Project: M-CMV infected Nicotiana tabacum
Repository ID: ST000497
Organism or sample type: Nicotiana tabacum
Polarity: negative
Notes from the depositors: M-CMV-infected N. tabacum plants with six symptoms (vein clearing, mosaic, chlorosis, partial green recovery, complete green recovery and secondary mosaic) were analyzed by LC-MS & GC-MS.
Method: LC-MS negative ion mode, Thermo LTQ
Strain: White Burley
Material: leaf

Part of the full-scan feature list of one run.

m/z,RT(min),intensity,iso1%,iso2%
190.9,0.55,7.3e5,6,1
95.1,0.56,2.7e4,-,-
173.0,0.56,1.7e4,6,-
391.1,0.56,6.4e3,-,-
288.9,0.58,2.6e4,11,-
133.0,0.59,2.6e6,4,-
274.1,0.59,1.5e4,-,-
392.9,0.59,8.1e3,-,-
194.8,0.59,2.0e5,3,8
230.9,0.59,8.2e4,-,-
115.1,0.59,6.0e4,-,-
117.1,0.59,5.6e4,-,-
103.1,0.59,4.9e4,-,-
275.0,0.59,4.6e4,-,-
266.8,0.59,3.7e4,11,-
259.1,0.59,3.5e4,-,-
356.9,0.59,3.3e4,8,8
292.8,0.59,1.4e4,-,-
207.0,0.59,5.3e3,-,-
144.9,0.60,6.8e4,-,-
454.7,0.60,7.4e3,-,-
146.0,0.61,3.0e5,10,-
132.0,0.61,1.2e5,-,-
333.1,0.61,3.3e4,13,16
306.9,0.61,2.6e4,29,22
244.0,0.61,1.9e4,-,-
273.0,0.61,1.8e4,-,-
277.1,0.61,1.3e4,31,-
203.0,0.61,9.4e3,-,-
405.9,0.61,5.8e3,-,-
431.0,0.61,5.7e3,-,-
565.1,0.61,5.2e3,-,-
191.0,0.62,6.9e5,7,2
135.0,0.62,4.9e5,7,3
97.0,0.62,3.1e5,3,-
209.0,0.62,1.4e5,-,-
98.9,0.62,1.0e5,-,-
175.1,0.62,4.0e4,10,-
81.0,0.62,3.4e4,-,-
271.0,0.62,2.0e4,19,-
